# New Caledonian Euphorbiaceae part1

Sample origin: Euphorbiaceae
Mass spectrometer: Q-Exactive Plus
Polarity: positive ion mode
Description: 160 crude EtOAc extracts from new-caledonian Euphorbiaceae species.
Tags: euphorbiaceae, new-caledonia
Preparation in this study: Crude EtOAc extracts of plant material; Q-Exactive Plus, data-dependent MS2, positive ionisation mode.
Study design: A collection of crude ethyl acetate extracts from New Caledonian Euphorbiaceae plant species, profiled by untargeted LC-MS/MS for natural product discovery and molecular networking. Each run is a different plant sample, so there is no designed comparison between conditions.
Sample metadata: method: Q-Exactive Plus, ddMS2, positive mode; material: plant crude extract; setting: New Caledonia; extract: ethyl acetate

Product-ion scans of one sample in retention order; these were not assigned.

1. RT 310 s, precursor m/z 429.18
[177.0907, 19]
[310.1147, 22]
[364.1619, 100]
[365.1654, 33]
[366.1772, 36]
[382.1724, 33]
[392.1567, 67]
[393.1594, 25]
[410.1673, 53]
[411.1700, 22]

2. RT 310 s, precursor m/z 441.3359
[69.0702, 18]
[81.0702, 67]
[95.0857, 100]
[107.0858, 20]
[109.1013, 52]
[121.1011, 25]
[123.1168, 50]
[135.1167, 21]
[137.1323, 90]
[215.1433, 17]

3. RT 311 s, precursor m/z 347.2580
[69.0704, 43]
[81.0704, 73]
[95.0859, 77]
[107.0857, 61]
[109.1011, 59]
[123.1170, 41]
[149.1323, 42]
[159.1166, 45]
[173.1322, 49]
[269.2262, 100]

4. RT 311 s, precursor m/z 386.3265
[64.0879, 27]
[84.0810, 18]
[86.0604, 29]
[95.0858, 22]
[96.0810, 46]
[112.0759, 42]
[114.0914, 46]
[130.0862, 100]
[350.3048, 23]
[368.3150, 32]

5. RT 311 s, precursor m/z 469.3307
[69.0705, 49]
[81.0704, 46]
[95.0858, 100]
[107.0858, 70]
[109.1016, 62]
[119.0857, 42]
[121.1013, 52]
[133.1008, 39]
[281.2258, 53]
[327.2309, 51]

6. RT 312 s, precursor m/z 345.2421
[81.0702, 43]
[93.0703, 29]
[95.0859, 57]
[107.0856, 28]
[109.1013, 38]
[121.1012, 41]
[159.1168, 30]
[175.1116, 50]
[267.2102, 42]
[345.2394, 100]

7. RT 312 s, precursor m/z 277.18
[67.0548, 8]
[79.0547, 9]
[81.0703, 21]
[93.0702, 19]
[95.0858, 10]
[107.0857, 13]
[111.0442, 12]
[121.1012, 15]
[135.1166, 15]
[137.0595, 100]

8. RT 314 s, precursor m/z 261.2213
[81.0703, 73]
[93.0702, 100]
[95.0859, 73]
[107.0857, 87]
[121.1013, 94]
[135.1167, 82]
[149.1324, 72]
[163.1480, 50]
[243.2104, 67]
[261.2210, 77]

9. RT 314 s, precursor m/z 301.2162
[95.0858, 10]
[131.0855, 16]
[145.1010, 15]
[175.0751, 19]
[189.0911, 15]
[203.1064, 11]
[217.1222, 19]
[255.2107, 18]
[258.1613, 10]
[301.2159, 100]

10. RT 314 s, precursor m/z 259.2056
[105.0701, 20]
[117.0700, 34]
[129.0699, 15]
[131.0855, 32]
[133.1011, 43]
[159.1167, 100]
[171.1167, 24]
[173.1324, 71]
[185.1324, 39]
[199.1480, 20]

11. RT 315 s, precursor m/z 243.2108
[95.0859, 42]
[119.0856, 23]
[133.1011, 25]
[145.1011, 25]
[147.1167, 38]
[159.1167, 26]
[161.1324, 43]
[173.1324, 44]
[187.1479, 41]
[243.2106, 100]

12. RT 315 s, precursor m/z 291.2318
[81.0703, 81]
[91.0546, 65]
[95.0858, 72]
[107.0858, 81]
[109.1014, 79]
[121.1011, 68]
[135.1167, 67]
[145.1010, 65]
[177.1272, 91]
[189.1273, 100]

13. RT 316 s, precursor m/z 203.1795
[81.0703, 26]
[95.0858, 63]
[105.0701, 36]
[107.0857, 36]
[109.1013, 44]
[119.0856, 52]
[133.1011, 44]
[147.1167, 68]
[161.1325, 25]
[203.1794, 100]

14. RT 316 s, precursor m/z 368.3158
[67.0548, 20]
[69.0704, 17]
[81.0703, 28]
[95.0858, 24]
[98.0603, 16]
[109.1014, 14]
[112.0758, 30]
[134.0964, 16]
[152.1067, 23]
[332.2944, 100]

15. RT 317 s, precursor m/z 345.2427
[81.0704, 48]
[95.0859, 100]
[107.0858, 53]
[109.1014, 60]
[135.1168, 60]
[145.1012, 59]
[171.1168, 56]
[197.1325, 64]
[267.2107, 93]
[285.2209, 67]

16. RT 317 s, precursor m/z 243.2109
[81.0704, 34]
[95.0859, 69]
[119.0857, 36]
[133.1012, 35]
[145.1011, 30]
[147.1168, 50]
[161.1324, 54]
[173.1324, 50]
[187.1481, 58]
[243.2107, 100]

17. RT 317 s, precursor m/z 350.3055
[67.0548, 47]
[69.0705, 35]
[81.0704, 51]
[95.0859, 53]
[98.0603, 30]
[112.0759, 59]
[134.0965, 30]
[152.1068, 42]
[189.0054, 42]
[332.2948, 100]

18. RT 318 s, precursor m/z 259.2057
[105.0702, 26]
[117.0701, 35]
[131.0856, 34]
[133.1012, 45]
[145.1012, 23]
[159.1168, 100]
[171.1167, 25]
[173.1324, 68]
[185.1323, 40]
[199.1482, 23]

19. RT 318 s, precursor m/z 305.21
[81.0704, 24]
[95.0858, 20]
[107.0858, 16]
[109.1014, 24]
[123.1169, 35]
[133.1013, 16]
[135.1169, 16]
[151.1117, 100]
[159.1167, 16]
[305.2112, 84]

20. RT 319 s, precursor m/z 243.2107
[95.0859, 38]
[119.0858, 24]
[133.1012, 23]
[145.1010, 22]
[147.1168, 32]
[159.1168, 26]
[161.1324, 31]
[173.1324, 38]
[187.1481, 38]
[243.2107, 100]

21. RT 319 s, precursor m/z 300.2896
[57.0706, 16]
[58.0658, 37]
[71.0861, 9]
[81.0704, 4]
[85.1016, 7]
[95.0855, 4]
[104.0709, 59]
[282.2785, 4]
[283.2060, 4]
[300.2895, 100]

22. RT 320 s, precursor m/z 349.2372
[81.0703, 28]
[95.0858, 41]
[105.0700, 26]
[153.1270, 42]
[183.1165, 38]
[211.1477, 30]
[239.1792, 100]
[257.1895, 28]
[267.2104, 69]
[313.2157, 40]

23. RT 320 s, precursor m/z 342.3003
[60.0450, 100]
[67.0547, 9]
[69.0704, 11]
[81.0704, 14]
[83.0860, 8]
[88.0761, 69]
[95.0858, 16]
[109.1016, 8]
[280.2631, 16]
[298.2739, 8]

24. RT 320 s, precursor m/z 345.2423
[81.0704, 36]
[95.0859, 64]
[107.0857, 38]
[109.1015, 52]
[119.0855, 34]
[133.1012, 100]
[135.1167, 35]
[229.1585, 56]
[267.2106, 64]
[285.2214, 55]

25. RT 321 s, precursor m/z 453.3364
[95.0858, 81]
[107.0857, 68]
[109.1013, 57]
[119.0856, 73]
[121.1012, 69]
[133.1012, 74]
[159.1165, 57]
[187.1479, 59]
[189.1634, 80]
[201.1635, 100]

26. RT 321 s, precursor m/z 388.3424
[81.0702, 6]
[84.0811, 13]
[88.0761, 7]
[112.0758, 31]
[114.0915, 55]
[126.0913, 7]
[130.0862, 100]
[334.3105, 11]
[352.3209, 15]
[370.3311, 35]

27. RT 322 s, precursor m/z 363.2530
[145.1010, 24]
[183.1167, 31]
[197.1324, 41]
[211.1481, 49]
[225.1638, 28]
[227.1791, 25]
[239.1798, 29]
[267.2106, 100]
[285.2208, 41]
[327.2308, 26]

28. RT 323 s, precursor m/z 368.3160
[67.0548, 21]
[69.0705, 23]
[81.0704, 36]
[83.0860, 22]
[95.0859, 28]
[112.0759, 39]
[122.0965, 21]
[152.1069, 38]
[320.2943, 29]
[332.2946, 100]

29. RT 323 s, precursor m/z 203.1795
[81.0704, 24]
[95.0859, 53]
[105.0702, 29]
[107.0858, 33]
[109.1014, 42]
[119.0857, 25]
[121.1013, 25]
[133.1012, 29]
[147.1167, 47]
[203.1794, 100]

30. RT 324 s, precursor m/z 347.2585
[81.0704, 58]
[95.0860, 58]
[107.0859, 52]
[109.1014, 35]
[121.1014, 43]
[133.1013, 49]
[139.1118, 100]
[149.1325, 60]
[151.1118, 63]
[269.2264, 68]

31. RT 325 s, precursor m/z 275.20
[81.0704, 34]
[91.0546, 48]
[95.0859, 30]
[105.0702, 74]
[119.0857, 60]
[131.0856, 27]
[133.1013, 100]
[145.1012, 31]
[147.1168, 71]
[275.2005, 92]

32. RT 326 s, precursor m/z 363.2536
[95.0860, 39]
[123.0807, 31]
[133.1014, 39]
[171.1169, 32]
[183.1169, 33]
[197.1324, 35]
[211.1484, 46]
[239.1794, 42]
[267.2110, 100]
[285.2216, 55]

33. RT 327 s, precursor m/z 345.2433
[91.0549, 23]
[105.0706, 14]
[109.1017, 21]
[123.1172, 21]
[133.1015, 100]
[137.0965, 28]
[161.0962, 15]
[229.1593, 73]
[285.2218, 32]
[289.1806, 22]

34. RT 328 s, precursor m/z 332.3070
[60.0565, 100]
[69.0707, 32]
[72.0565, 10]
[81.0707, 54]
[95.0863, 12]
[137.1330, 4]
[196.1817, 23]
[332.3070, 9]

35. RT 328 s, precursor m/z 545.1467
[427.0828, 27]
[429.1014, 23]
[441.0991, 16]
[445.0935, 28]
[456.0852, 17]
[459.1093, 100]
[460.1145, 18]
[470.1012, 21]
[471.1094, 41]
[487.1043, 59]

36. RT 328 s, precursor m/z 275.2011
[81.0705, 46]
[91.0548, 56]
[93.0705, 34]
[95.0861, 33]
[105.0704, 84]
[119.0860, 86]
[133.1015, 100]
[147.1171, 79]
[219.1746, 40]
[275.2010, 94]

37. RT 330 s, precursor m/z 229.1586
[67.0548, 25]
[95.0495, 39]
[95.0858, 16]
[107.0857, 17]
[109.1014, 23]
[121.0649, 34]
[145.1010, 18]
[147.0803, 17]
[173.0960, 17]
[229.1586, 100]

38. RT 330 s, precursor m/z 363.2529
[95.0858, 39]
[105.0700, 35]
[133.1011, 36]
[183.1167, 35]
[197.1324, 40]
[211.1480, 40]
[239.1791, 80]
[257.1897, 42]
[267.2103, 100]
[285.2209, 55]

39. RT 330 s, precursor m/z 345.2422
[91.0546, 27]
[105.0701, 19]
[109.1015, 12]
[119.0855, 13]
[123.1169, 20]
[133.1012, 100]
[137.0960, 13]
[229.1587, 42]
[285.2208, 18]
[289.1796, 18]

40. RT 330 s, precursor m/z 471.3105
[119.0857, 12]
[133.1011, 15]
[163.1116, 17]
[175.1118, 14]
[177.1274, 21]
[215.1430, 42]
[229.1586, 100]
[230.1631, 11]
[233.1535, 43]
[453.2984, 16]

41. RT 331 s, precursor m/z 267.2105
[95.0859, 19]
[119.0856, 17]
[169.1010, 16]
[171.1166, 18]
[183.1166, 19]
[185.1324, 17]
[197.1322, 27]
[211.1479, 36]
[225.1635, 19]
[267.2104, 100]

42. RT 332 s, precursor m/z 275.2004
[79.0546, 49]
[81.0703, 51]
[91.0545, 47]
[105.0701, 82]
[107.0857, 57]
[119.0856, 74]
[133.1011, 81]
[147.1166, 70]
[149.0959, 100]
[275.2003, 79]

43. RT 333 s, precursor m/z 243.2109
[81.0704, 29]
[95.0860, 47]
[119.0857, 28]
[133.1012, 26]
[147.1168, 40]
[159.1168, 23]
[161.1324, 33]
[173.1324, 38]
[187.1481, 40]
[243.2107, 100]

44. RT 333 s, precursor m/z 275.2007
[67.0549, 51]
[79.0547, 58]
[93.0703, 52]
[105.0702, 68]
[107.0858, 62]
[119.0857, 66]
[133.1012, 72]
[147.1168, 54]
[149.0961, 100]
[275.2006, 52]

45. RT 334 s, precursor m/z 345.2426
[91.0546, 27]
[105.0701, 17]
[109.1014, 17]
[119.0857, 14]
[123.1170, 21]
[133.1013, 100]
[137.0964, 18]
[229.1586, 39]
[285.2215, 18]
[289.1797, 19]

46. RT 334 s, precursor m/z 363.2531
[69.0705, 43]
[95.0860, 50]
[109.1015, 40]
[123.1171, 49]
[133.1013, 64]
[145.1013, 43]
[171.1163, 39]
[239.1798, 61]
[267.2108, 100]
[285.2213, 57]

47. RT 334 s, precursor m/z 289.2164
[95.0859, 77]
[107.0859, 45]
[109.1015, 56]
[121.1014, 64]
[123.1169, 35]
[133.1012, 39]
[135.1169, 87]
[147.1169, 35]
[149.1324, 38]
[243.2108, 100]

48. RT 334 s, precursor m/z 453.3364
[95.0859, 95]
[107.0858, 80]
[109.1014, 60]
[119.0856, 60]
[121.1014, 77]
[147.1167, 63]
[161.1325, 59]
[163.1480, 99]
[187.1482, 77]
[407.3310, 100]

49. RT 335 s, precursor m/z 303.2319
[95.0861, 52]
[107.0860, 56]
[109.1018, 43]
[121.1015, 56]
[151.1120, 47]
[165.1278, 46]
[177.1278, 60]
[245.1906, 75]
[285.2215, 100]
[303.2323, 57]

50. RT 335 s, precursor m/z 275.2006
[81.0705, 50]
[93.0704, 51]
[95.0861, 66]
[105.0703, 77]
[107.0860, 62]
[119.0859, 86]
[133.1015, 100]
[147.1170, 81]
[149.0963, 80]
[275.2010, 86]

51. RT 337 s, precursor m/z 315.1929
[58.0656, 25]
[60.0450, 30]
[81.0702, 30]
[93.0701, 35]
[95.0856, 30]
[107.0855, 36]
[121.1014, 24]
[147.1161, 26]
[213.0917, 46]
[315.1962, 100]

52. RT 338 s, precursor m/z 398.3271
[81.0704, 12]
[84.0813, 10]
[95.0859, 10]
[112.0760, 37]
[114.0916, 20]
[126.0915, 17]
[332.2947, 21]
[350.3054, 32]
[380.3160, 100]
[381.3195, 11]

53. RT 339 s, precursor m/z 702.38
[347.0945, 7]
[539.3193, 100]
[540.3229, 46]
[541.3263, 5]
[702.3750, 58]

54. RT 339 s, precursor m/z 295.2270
[57.0706, 39]
[67.0547, 13]
[71.0861, 37]
[81.0704, 22]
[93.0702, 8]
[95.0858, 14]
[109.1014, 8]
[139.0752, 57]
[155.1064, 20]
[183.1378, 100]

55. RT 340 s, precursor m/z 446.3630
[148.1120, 75]
[149.1154, 4]
[446.3630, 100]

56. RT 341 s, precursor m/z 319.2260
[69.0704, 37]
[95.0858, 47]
[109.1012, 34]
[159.1167, 27]
[173.1320, 27]
[231.1379, 31]
[245.1535, 43]
[255.2103, 93]
[301.2159, 100]
[319.2258, 40]

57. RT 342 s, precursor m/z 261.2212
[79.0549, 52]
[81.0705, 71]
[93.0705, 100]
[95.0861, 65]
[107.0860, 92]
[121.1016, 88]
[135.1171, 74]
[149.1328, 62]
[243.2111, 84]
[261.2217, 74]

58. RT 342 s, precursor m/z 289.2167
[95.0861, 71]
[109.1016, 33]
[121.1015, 32]
[135.1171, 40]
[147.1170, 49]
[161.1327, 29]
[173.1327, 41]
[187.1484, 27]
[243.2113, 100]
[289.2167, 27]

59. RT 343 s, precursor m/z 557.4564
[67.0548, 69]
[69.0704, 57]
[81.0703, 100]
[93.0701, 39]
[95.0858, 91]
[105.0701, 56]
[109.1013, 46]
[119.0856, 70]
[161.1323, 38]
[557.4557, 50]

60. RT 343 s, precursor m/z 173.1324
[79.0547, 3]
[81.0704, 7]
[91.0546, 3]
[93.0703, 6]
[95.0859, 3]
[105.0701, 6]
[117.0700, 8]
[131.0855, 40]
[145.1011, 14]
[173.1324, 100]

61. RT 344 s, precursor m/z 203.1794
[81.0704, 30]
[95.0860, 55]
[105.0703, 32]
[107.0859, 40]
[109.1015, 44]
[119.0858, 25]
[121.1015, 28]
[133.1013, 33]
[147.1169, 71]
[203.1796, 100]

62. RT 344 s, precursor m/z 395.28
[63.9292, 5]
[63.9329, 7]
[81.0702, 5]
[98.0967, 100]
[121.1012, 4]
[182.1537, 17]
[311.1170, 51]
[312.1210, 5]
[395.2766, 26]

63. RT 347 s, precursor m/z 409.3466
[95.0859, 72]
[107.0857, 54]
[109.1013, 41]
[121.1012, 54]
[149.1323, 62]
[163.1479, 43]
[175.1480, 39]
[177.1636, 75]
[203.1793, 100]
[205.1586, 61]

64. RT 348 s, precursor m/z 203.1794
[81.0703, 27]
[95.0858, 56]
[105.0701, 54]
[107.0857, 28]
[109.1013, 46]
[119.0856, 36]
[133.1011, 54]
[147.1167, 86]
[161.1323, 29]
[203.1793, 100]

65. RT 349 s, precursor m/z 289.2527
[81.0704, 29]
[95.0859, 55]
[109.1015, 29]
[133.1013, 31]
[135.1169, 22]
[139.1118, 58]
[149.1325, 22]
[153.1274, 100]
[271.2420, 41]
[289.2522, 45]

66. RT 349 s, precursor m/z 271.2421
[81.0703, 39]
[95.0859, 45]
[105.0702, 60]
[109.1014, 34]
[119.0858, 42]
[137.1324, 32]
[161.1324, 32]
[175.1482, 29]
[215.1797, 32]
[271.2419, 100]

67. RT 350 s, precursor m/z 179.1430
[67.0548, 78]
[79.0547, 60]
[81.0703, 100]
[91.0546, 43]
[93.0702, 44]
[95.0858, 88]
[97.0651, 40]
[119.0856, 41]
[133.1012, 36]
[179.1429, 71]

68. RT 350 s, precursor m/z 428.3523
[148.1120, 100]
[149.1157, 5]
[174.1277, 5]
[428.3525, 66]

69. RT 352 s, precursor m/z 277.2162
[67.0549, 28]
[79.0547, 46]
[81.0704, 43]
[93.0703, 100]
[95.0860, 32]
[107.0858, 59]
[121.1013, 42]
[135.1168, 47]
[149.1326, 21]
[277.2160, 19]

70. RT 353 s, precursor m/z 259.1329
[105.0702, 22]
[143.0854, 12]
[147.1168, 16]
[161.1325, 18]
[173.1324, 12]
[174.0675, 18]
[189.0909, 47]
[199.1481, 10]
[217.0857, 15]
[259.1324, 100]

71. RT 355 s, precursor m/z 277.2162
[67.0548, 47]
[69.0705, 38]
[79.0547, 52]
[81.0704, 66]
[93.0703, 100]
[95.0859, 41]
[107.0858, 63]
[121.1013, 39]
[135.1169, 38]
[277.2162, 37]

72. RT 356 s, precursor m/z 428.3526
[148.1119, 100]
[149.1153, 5]
[428.3522, 65]

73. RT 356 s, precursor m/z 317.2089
[53.3648, 5]
[64.4754, 14]
[64.4791, 34]
[81.3907, 5]
[119.0863, 6]
[131.3666, 5]
[144.1968, 5]
[225.5871, 5]
[277.6634, 5]
[317.2087, 100]

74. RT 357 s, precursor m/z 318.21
[60.0450, 11]
[81.0700, 10]
[95.0860, 16]
[133.1007, 12]
[150.8055, 9]
[207.9124, 9]
[237.0960, 9]
[291.2577, 9]
[296.1150, 9]
[318.2125, 100]

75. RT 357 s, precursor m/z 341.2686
[55.0549, 42]
[57.0706, 26]
[67.0548, 28]
[69.0704, 100]
[81.0703, 55]
[83.0860, 81]
[95.0858, 58]
[97.1015, 53]
[109.1014, 41]
[133.1011, 28]

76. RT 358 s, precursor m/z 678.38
[347.0953, 6]
[515.3193, 100]
[516.3223, 43]
[678.3749, 62]

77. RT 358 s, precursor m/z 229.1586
[95.0495, 36]
[95.0859, 15]
[107.0857, 16]
[121.0648, 37]
[133.1012, 15]
[145.1010, 20]
[147.0802, 16]
[159.0804, 17]
[173.0960, 17]
[229.1586, 100]

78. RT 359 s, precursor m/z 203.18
[81.0704, 37]
[95.0859, 52]
[105.0702, 49]
[109.1014, 50]
[119.0857, 45]
[121.1013, 34]
[133.1012, 52]
[147.1168, 100]
[161.1325, 37]
[203.1795, 98]

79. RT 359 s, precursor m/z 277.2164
[67.0548, 75]
[69.0705, 56]
[79.0547, 61]
[81.0339, 58]
[81.0703, 79]
[93.0702, 100]
[95.0494, 50]
[95.0858, 40]
[107.0857, 68]
[277.2163, 38]

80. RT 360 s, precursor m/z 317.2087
[60.0450, 42]
[95.0852, 14]
[109.1015, 13]
[121.1007, 11]
[237.1926, 11]
[252.0391, 11]
[317.2086, 100]

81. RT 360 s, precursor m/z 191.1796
[69.0705, 24]
[83.0860, 21]
[93.0703, 24]
[95.0859, 42]
[107.0858, 35]
[109.1015, 77]
[121.1013, 54]
[135.1169, 100]
[149.1325, 40]
[191.1794, 77]

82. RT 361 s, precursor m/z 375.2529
[81.0703, 19]
[95.0858, 28]
[107.0857, 25]
[121.1014, 19]
[159.1165, 20]
[173.1323, 46]
[187.1476, 25]
[199.1480, 42]
[213.1634, 26]
[269.2260, 100]

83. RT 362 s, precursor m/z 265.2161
[67.0548, 80]
[69.0705, 87]
[81.0703, 96]
[83.0860, 48]
[93.0702, 81]
[95.0859, 94]
[107.0858, 73]
[109.1014, 40]
[121.1013, 100]
[135.1168, 71]

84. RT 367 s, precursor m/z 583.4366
[95.0859, 63]
[107.0858, 44]
[109.1014, 73]
[123.1169, 60]
[137.0960, 100]
[147.1167, 33]
[201.1640, 31]
[241.1948, 56]
[243.2105, 44]
[277.2162, 33]

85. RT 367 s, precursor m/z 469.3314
[95.0859, 76]
[119.0856, 30]
[121.1015, 27]
[161.0596, 32]
[175.1481, 27]
[189.1637, 57]
[217.1589, 22]
[233.1535, 56]
[423.3264, 67]
[469.3321, 100]

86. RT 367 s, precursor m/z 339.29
[55.0550, 52]
[57.0706, 42]
[67.0549, 40]
[69.0705, 100]
[81.0704, 64]
[83.0860, 75]
[95.0859, 72]
[97.1016, 55]
[121.1014, 38]
[191.0009, 71]

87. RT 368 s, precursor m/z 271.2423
[81.0704, 42]
[95.0860, 47]
[107.0859, 31]
[109.1014, 45]
[121.1014, 36]
[123.1171, 31]
[149.1324, 29]
[201.1639, 34]
[215.1794, 45]
[271.2420, 100]

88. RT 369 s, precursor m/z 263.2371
[67.0549, 64]
[81.0704, 97]
[93.0703, 21]
[95.0860, 100]
[109.1015, 61]
[121.1014, 21]
[123.1170, 28]
[133.1013, 24]
[245.2264, 26]
[263.2367, 25]

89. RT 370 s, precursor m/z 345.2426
[81.0704, 28]
[95.0860, 30]
[107.0858, 45]
[109.1015, 39]
[121.1013, 29]
[145.1013, 29]
[187.1480, 31]
[201.1638, 100]
[267.2108, 31]
[285.2211, 71]

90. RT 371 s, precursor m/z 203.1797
[81.0704, 24]
[95.0859, 57]
[105.0702, 26]
[107.0858, 36]
[109.1015, 44]
[119.0857, 28]
[121.1014, 23]
[133.1012, 29]
[147.1169, 56]
[203.1795, 100]

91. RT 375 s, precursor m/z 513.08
[63.9006, 13]
[63.9044, 17]
[224.9694, 46]
[242.9799, 77]
[247.9853, 71]
[265.9958, 100]
[329.2085, 21]
[397.2717, 13]
[399.0015, 60]
[481.3292, 35]

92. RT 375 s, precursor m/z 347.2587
[81.0704, 28]
[95.0860, 27]
[107.0859, 33]
[109.1016, 27]
[121.1014, 35]
[135.1170, 26]
[159.1169, 32]
[173.1326, 41]
[229.1952, 100]
[269.2264, 25]

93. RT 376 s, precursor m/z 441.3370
[81.0704, 19]
[95.0860, 100]
[107.0859, 22]
[109.1015, 28]
[121.1013, 25]
[187.1487, 19]
[205.1590, 19]
[405.3157, 25]
[423.3266, 71]
[441.3380, 61]

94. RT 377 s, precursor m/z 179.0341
[84.9383, 2]
[96.9381, 3]
[102.9486, 3]
[114.9484, 2]
[133.1015, 2]
[137.9642, 2]
[140.9516, 2]
[155.9748, 8]
[177.0184, 22]
[179.0341, 100]

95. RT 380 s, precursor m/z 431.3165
[95.0860, 75]
[107.0859, 90]
[109.1015, 75]
[119.0859, 47]
[121.1015, 100]
[133.1013, 67]
[135.1169, 95]
[147.1169, 75]
[177.1277, 65]
[195.1380, 50]

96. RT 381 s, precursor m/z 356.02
[64.0327, 6]
[291.0405, 3]
[311.9951, 13]
[312.9997, 3]
[313.9918, 7]
[320.0445, 8]
[339.9899, 30]
[340.9937, 8]
[341.9871, 16]
[356.0168, 100]

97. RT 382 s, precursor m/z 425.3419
[81.0704, 46]
[95.0859, 100]
[105.0702, 43]
[107.0858, 65]
[109.1014, 55]
[119.0857, 59]
[121.1013, 66]
[133.1012, 54]
[175.1481, 53]
[189.1637, 70]

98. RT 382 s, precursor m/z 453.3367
[95.0859, 74]
[105.0701, 42]
[107.0858, 47]
[109.1014, 46]
[119.0858, 53]
[121.1014, 47]
[175.1481, 68]
[187.1482, 100]
[189.1637, 60]
[203.1795, 55]

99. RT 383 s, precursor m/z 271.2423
[81.0704, 35]
[95.0859, 48]
[109.1014, 56]
[147.1168, 29]
[149.1325, 36]
[161.1325, 39]
[175.1481, 42]
[189.1636, 31]
[215.1795, 31]
[271.2419, 100]

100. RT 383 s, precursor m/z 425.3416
[81.0703, 47]
[95.0859, 100]
[107.0858, 69]
[109.1014, 59]
[119.0857, 58]
[121.1013, 67]
[133.1011, 52]
[149.1324, 40]
[175.1482, 48]
[189.1637, 62]

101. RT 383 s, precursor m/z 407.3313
[81.0705, 20]
[95.0860, 42]
[107.0859, 30]
[109.1016, 23]
[119.0858, 32]
[121.1015, 27]
[145.1013, 27]
[149.1326, 18]
[187.1483, 100]
[203.1797, 29]

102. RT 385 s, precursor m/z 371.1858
[113.0599, 15]
[135.0440, 100]
[145.0647, 8]
[157.0496, 6]
[161.0596, 8]
[163.0752, 8]
[165.0546, 16]
[175.0752, 12]
[177.0909, 26]
[229.1225, 4]

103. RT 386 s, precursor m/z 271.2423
[81.0704, 40]
[95.0860, 56]
[107.0859, 30]
[109.1015, 62]
[149.1326, 34]
[161.1325, 41]
[175.1483, 46]
[201.1639, 30]
[215.1797, 30]
[271.2420, 100]

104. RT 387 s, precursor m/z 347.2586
[83.0861, 73]
[95.0860, 80]
[109.1015, 100]
[121.1016, 52]
[127.1121, 58]
[133.1014, 50]
[159.1170, 48]
[175.1483, 74]
[199.1481, 72]
[269.2264, 92]

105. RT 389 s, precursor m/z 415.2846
[63.9047, 9]
[81.0704, 5]
[84.0448, 6]
[95.0861, 8]
[114.0916, 10]
[351.2687, 100]
[352.2720, 14]
[369.2800, 11]
[379.2637, 38]
[397.2733, 16]

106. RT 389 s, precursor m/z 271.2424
[81.0704, 28]
[95.0859, 33]
[109.1015, 35]
[149.1325, 27]
[161.1325, 24]
[175.1482, 44]
[189.1639, 22]
[201.1639, 52]
[215.1795, 27]
[271.2419, 100]

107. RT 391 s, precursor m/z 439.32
[81.0705, 53]
[95.0861, 100]
[107.0860, 70]
[109.1016, 92]
[119.0859, 50]
[121.1015, 62]
[135.1171, 63]
[185.1328, 62]
[189.1639, 70]
[203.1797, 48]

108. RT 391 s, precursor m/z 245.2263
[81.0704, 66]
[95.0859, 92]
[107.0858, 48]
[109.1015, 54]
[121.1014, 51]
[135.1169, 96]
[149.1325, 100]
[163.1481, 52]
[189.1639, 43]
[245.2265, 77]

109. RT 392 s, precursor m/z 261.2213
[79.0547, 52]
[81.0703, 73]
[93.0703, 100]
[95.0859, 65]
[107.0858, 84]
[121.1013, 90]
[135.1168, 75]
[149.1324, 62]
[243.2106, 52]
[261.2211, 65]

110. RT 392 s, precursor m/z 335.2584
[57.0342, 30]
[67.0549, 68]
[81.0704, 100]
[93.0703, 43]
[95.0860, 91]
[107.0859, 39]
[109.1015, 49]
[121.1014, 40]
[135.1169, 43]
[149.1327, 28]

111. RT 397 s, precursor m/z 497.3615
[81.0706, 6]
[89.0602, 8]
[93.0706, 4]
[95.0863, 7]
[107.0862, 5]
[109.1019, 6]
[119.0861, 5]
[133.1014, 10]
[229.1583, 6]
[497.3622, 100]

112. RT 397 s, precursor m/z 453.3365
[81.0704, 23]
[95.0860, 44]
[107.0858, 25]
[109.1015, 25]
[121.1014, 25]
[189.1638, 23]
[407.3322, 100]
[411.3265, 41]
[435.3289, 21]
[453.3410, 47]

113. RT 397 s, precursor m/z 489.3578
[81.0705, 12]
[95.0860, 24]
[109.1013, 15]
[121.1017, 13]
[123.1171, 14]
[411.3259, 100]
[412.3307, 19]
[425.3427, 29]
[435.3265, 17]
[453.3364, 15]

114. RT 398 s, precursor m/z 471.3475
[81.0704, 18]
[95.0860, 37]
[109.1014, 24]
[123.1171, 20]
[407.3315, 100]
[408.3346, 20]
[411.3265, 99]
[412.3303, 22]
[425.3430, 38]
[435.3273, 22]

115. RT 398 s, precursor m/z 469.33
[89.0601, 100]
[95.0859, 30]
[107.0858, 19]
[109.1016, 17]
[119.0859, 18]
[121.1014, 24]
[133.0860, 30]
[133.1012, 18]
[135.1166, 17]
[423.3279, 22]

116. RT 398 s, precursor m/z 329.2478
[81.0704, 41]
[95.0860, 36]
[123.1171, 39]
[137.1325, 33]
[145.1013, 31]
[159.1170, 41]
[173.1324, 31]
[241.1951, 100]
[269.2264, 52]
[283.2419, 29]

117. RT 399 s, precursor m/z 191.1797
[69.0705, 27]
[83.0861, 16]
[93.0704, 24]
[95.0860, 68]
[107.0860, 39]
[109.1015, 43]
[121.1015, 80]
[135.1170, 69]
[149.1326, 22]
[191.1796, 100]

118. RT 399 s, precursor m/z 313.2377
[57.0706, 50]
[67.0549, 19]
[71.0862, 58]
[81.0704, 29]
[83.0860, 15]
[109.1015, 21]
[139.0755, 35]
[141.1274, 33]
[155.1067, 100]
[183.1381, 69]
